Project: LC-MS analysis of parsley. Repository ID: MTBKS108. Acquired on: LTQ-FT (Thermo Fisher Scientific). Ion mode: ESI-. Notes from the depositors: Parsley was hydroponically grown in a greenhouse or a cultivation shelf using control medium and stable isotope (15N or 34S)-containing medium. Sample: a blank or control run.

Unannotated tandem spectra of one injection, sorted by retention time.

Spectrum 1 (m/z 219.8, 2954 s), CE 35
abundant at m/z 201.1, 202.1.

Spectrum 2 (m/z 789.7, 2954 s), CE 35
abundant at m/z 757.7, 789.6, 782.6, 739.8, 771.9.
less abundant at m/z 769.6, 780.2, 643.3, 753.7, 638.1, 770.9, 767.3.

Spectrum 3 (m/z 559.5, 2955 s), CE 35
abundant at m/z 542.2, 550.1, 541.0, 479.1, 512.7.
less abundant at m/z 514.0, 529.2, 515.0, 539.8, 492.1, 523.3, 410.8, 455.2, 412.9.

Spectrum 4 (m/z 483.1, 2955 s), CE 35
abundant at m/z 465.0, 335.3, 437.4, 436.8, 387.8, 425.8, 439.2, 293.2, 450.9, 310.7.
less abundant at m/z 466.1, 402.4, 332.5, 411.2, 394.9, 262.9, 440.5, 415.1, 346.3, 185.2, 363.1, 367.1, 453.0, 375.0.

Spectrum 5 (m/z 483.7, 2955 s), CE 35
abundant at m/z 465.9, 465.1, 437.3, 438.1, 292.0, 463.4, 391.4.
less abundant at m/z 474.5, 293.4, 448.6, 412.3, 191.9, 336.0, 402.2, 451.6, 483.6, 447.4, 416.2, 350.1.
low abundance at m/z 286.7, 338.4, 445.3.

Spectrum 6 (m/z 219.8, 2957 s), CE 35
abundant at m/z 201.1, 202.0.

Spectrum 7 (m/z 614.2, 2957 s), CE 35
abundant at m/z 595.4, 591.5, 567.9, 480.4, 576.8.
less abundant at m/z 460.2, 592.9, 607.8, 577.7, 604.8, 605.6, 597.0, 322.0, 512.4, 590.4, 536.0.
low abundance at m/z 514.9, 529.5, 552.0, 528.1.

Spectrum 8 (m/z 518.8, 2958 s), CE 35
abundant at m/z 473.2, 481.8, 509.9, 518.8, 501.1, 335.1, 502.7, 486.5, 446.3.
less abundant at m/z 458.4, 316.4, 483.3, 423.1, 488.4, 305.1, 422.0, 504.0, 288.1, 496.4, 274.4, 495.6, 471.3.
low abundance at m/z 474.1.

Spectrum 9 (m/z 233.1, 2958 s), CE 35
abundant at m/z 215.1.

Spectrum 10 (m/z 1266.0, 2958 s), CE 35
abundant at m/z 1106.2, 643.4.

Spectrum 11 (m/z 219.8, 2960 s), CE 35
abundant at m/z 201.1, 202.0.
low abundance at m/z 175.2.

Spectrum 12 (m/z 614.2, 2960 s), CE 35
abundant at m/z 614.5, 603.4, 595.9, 597.0, 567.9, 582.9, 568.7, 487.0, 570.2.
less abundant at m/z 474.0, 578.4, 598.6, 545.3, 551.9, 523.1, 524.3, 446.0.
low abundance at m/z 331.3.

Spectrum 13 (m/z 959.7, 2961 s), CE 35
abundant at m/z 951.4, 879.4, 932.4, 532.6.
less abundant at m/z 751.9, 928.1, 899.9, 778.7, 959.5.
low abundance at m/z 876.1.

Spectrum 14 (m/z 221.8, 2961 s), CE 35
abundant at m/z 203.9, 203.2.
less abundant at m/z 221.9, 219.1, 177.9, 204.8.

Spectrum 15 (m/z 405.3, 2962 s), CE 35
abundant at m/z 359.3, 361.1.
less abundant at m/z 369.6, 387.2, 333.5, 341.3, 337.1, 311.0.
low abundance at m/z 334.4, 362.1, 184.0.

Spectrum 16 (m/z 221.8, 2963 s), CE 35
abundant at m/z 203.9.
less abundant at m/z 203.1, 205.2.
low abundance at m/z 177.1.

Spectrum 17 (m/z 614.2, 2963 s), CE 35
abundant at m/z 590.8, 614.0, 549.8, 569.4, 526.2, 467.9, 545.6, 595.4, 605.6, 397.4, 570.2.
less abundant at m/z 530.1, 400.8, 515.0, 551.3, 567.9, 539.8, 596.2, 485.4, 578.0.

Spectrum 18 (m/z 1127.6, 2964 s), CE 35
abundant at m/z 1104.5, 1059.9, 1079.9, 1093.3.

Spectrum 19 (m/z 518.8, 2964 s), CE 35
abundant at m/z 501.3, 482.0, 473.4, 475.5, 483.0, 361.2, 478.9, 489.3, 245.3.
less abundant at m/z 400.9, 467.5, 451.2, 432.4, 252.1, 253.2, 243.8, 500.2, 404.0, 431.2, 341.0, 455.1.

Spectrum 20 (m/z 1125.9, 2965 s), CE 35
abundant at m/z 1000.5.

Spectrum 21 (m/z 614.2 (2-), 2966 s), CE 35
abundant at m/z 596.7, 595.7, 577.9, 564.5, 568.9, 468.6, 594.2, 568.2, 598.8, 455.2, 542.0, 523.6, 756.5.
less abundant at m/z 573.0, 556.4, 513.3, 546.0.

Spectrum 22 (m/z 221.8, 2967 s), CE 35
abundant at m/z 203.8.
less abundant at m/z 178.0.
low abundance at m/z 188.1.

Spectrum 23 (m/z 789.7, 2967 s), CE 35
abundant at m/z 754.5, 774.9, 713.2, 721.0, 704.7, 743.3.
less abundant at m/z 536.6, 759.8, 351.3.

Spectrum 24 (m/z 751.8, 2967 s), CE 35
abundant at m/z 733.4, 705.7, 692.2, 688.0, 737.7, 659.8, 683.9.
less abundant at m/z 677.5, 484.7, 721.8.

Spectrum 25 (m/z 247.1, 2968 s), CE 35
abundant at m/z 229.2.
less abundant at m/z 231.1.

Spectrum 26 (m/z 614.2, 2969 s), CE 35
abundant at m/z 548.1, 591.9, 572.3, 567.7, 425.3, 596.8, 590.7, 516.4, 533.9.
less abundant at m/z 578.1, 595.0, 527.2, 595.9, 540.7, 323.8, 529.1, 571.0.

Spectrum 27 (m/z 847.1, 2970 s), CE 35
abundant at m/z 783.2, 828.5, 829.8, 718.1, 664.1, 691.0, 775.5.
less abundant at m/z 811.3, 765.0.

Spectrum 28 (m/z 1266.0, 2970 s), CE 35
abundant at m/z 1106.0, 653.2, 1229.6.

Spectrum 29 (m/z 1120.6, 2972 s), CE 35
abundant at m/z 1102.7, 1075.2.

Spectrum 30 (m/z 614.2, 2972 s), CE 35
abundant at m/z 568.9, 569.5, 596.5, 485.9, 561.5, 605.1, 578.8, 577.5, 591.6, 605.8, 358.0.
less abundant at m/z 588.7, 573.3, 468.0, 551.2, 385.6, 438.3.

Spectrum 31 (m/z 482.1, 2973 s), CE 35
abundant at m/z 414.2, 435.9, 419.7, 465.0, 463.9, 357.2, 217.0, 461.5.
less abundant at m/z 455.3, 228.7, 422.3, 459.5, 423.8, 433.2, 405.9, 423.1, 365.2, 315.2, 438.1, 452.8, 462.3, 328.4, 401.1, 385.7, 436.8, 397.3, 453.8, 425.0.

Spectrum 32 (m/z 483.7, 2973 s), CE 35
abundant at m/z 448.0, 437.4, 438.1, 474.5, 403.3, 455.0, 440.1, 466.2.
less abundant at m/z 340.2, 337.8, 339.2, 444.4, 450.2, 451.0, 465.0, 414.9, 462.7, 281.8, 469.8, 407.2, 467.1, 439.0, 179.2, 380.3.
low abundance at m/z 426.1, 392.9.

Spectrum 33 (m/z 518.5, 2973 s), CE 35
abundant at m/z 482.3, 471.9, 420.4, 472.7.
less abundant at m/z 178.0, 483.0, 495.1, 458.3, 473.5, 475.0, 391.1, 500.6, 480.0, 333.3, 430.8, 499.6.
low abundance at m/z 368.2.

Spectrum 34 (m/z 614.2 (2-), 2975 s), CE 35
abundant at m/z 596.0, 545.9, 569.2, 605.7.
less abundant at m/z 570.3, 633.8, 582.4, 576.2, 497.7, 409.9, 584.1, 542.9, 572.8, 581.8, 567.4.
low abundance at m/z 586.7, 525.7.

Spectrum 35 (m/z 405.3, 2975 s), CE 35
abundant at m/z 359.2.
less abundant at m/z 361.2, 341.3, 362.0, 369.0, 370.2, 386.8.
low abundance at m/z 309.1.

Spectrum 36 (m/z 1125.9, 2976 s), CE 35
abundant at m/z 1126.1, 1114.3, 1107.7.

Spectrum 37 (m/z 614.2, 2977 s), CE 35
abundant at m/z 541.9, 567.9, 614.4, 593.6, 502.8, 588.7, 476.1, 596.2, 577.5, 556.8.
less abundant at m/z 552.9, 569.7, 549.1.

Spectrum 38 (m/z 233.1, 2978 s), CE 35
abundant at m/z 215.2.

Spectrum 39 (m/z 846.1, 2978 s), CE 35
abundant at m/z 828.2, 822.3, 553.5, 724.2.
less abundant at m/z 799.7, 775.3, 681.6, 767.3, 802.3, 837.6, 774.6, 801.5, 817.7, 830.7.
low abundance at m/z 809.5, 783.7.

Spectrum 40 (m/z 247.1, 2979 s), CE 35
abundant at m/z 229.1.

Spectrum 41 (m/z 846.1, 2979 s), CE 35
abundant at m/z 800.6, 824.7, 756.9, 691.1, 782.9, 768.1, 828.6.
less abundant at m/z 829.4.
low abundance at m/z 653.5.

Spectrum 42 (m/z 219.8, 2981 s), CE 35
abundant at m/z 201.9, 201.2.
less abundant at m/z 175.2, 188.0, 220.0, 203.0.

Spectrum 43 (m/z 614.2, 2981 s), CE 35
abundant at m/z 596.0, 570.0, 568.0, 591.5, 449.8, 465.3, 549.8, 570.8, 523.9.
less abundant at m/z 605.6, 555.7, 529.6, 604.7, 467.0.

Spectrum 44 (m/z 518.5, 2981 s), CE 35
abundant at m/z 445.9, 428.3, 482.0, 472.2, 360.0, 422.2, 495.0, 430.0, 474.5, 472.9, 426.7.
less abundant at m/z 305.2, 486.7, 510.8, 501.3, 449.8.

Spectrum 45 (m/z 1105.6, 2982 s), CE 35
abundant at m/z 1086.3, 774.2.
low abundance at m/z 794.0.

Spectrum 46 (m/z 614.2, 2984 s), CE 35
abundant at m/z 591.7, 596.1, 606.1, 460.7, 545.9, 450.6, 567.8, 399.4, 570.0, 529.9, 529.2, 597.9.
less abundant at m/z 279.2, 588.5, 551.1, 361.9, 569.0, 594.1, 498.5.

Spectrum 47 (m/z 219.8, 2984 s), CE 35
abundant at m/z 201.2, 201.9.
less abundant at m/z 219.9, 175.1, 205.1, 173.2, 175.8, 192.0.
low abundance at m/z 146.1.

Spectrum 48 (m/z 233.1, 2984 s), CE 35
abundant at m/z 215.2.
low abundance at m/z 233.2.

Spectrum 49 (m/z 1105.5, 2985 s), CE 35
abundant at m/z 1086.1, 644.3.

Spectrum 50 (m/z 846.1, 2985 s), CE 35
abundant at m/z 783.7, 800.8, 799.7, 827.8, 757.7.

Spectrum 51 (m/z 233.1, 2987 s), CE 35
abundant at m/z 215.1.
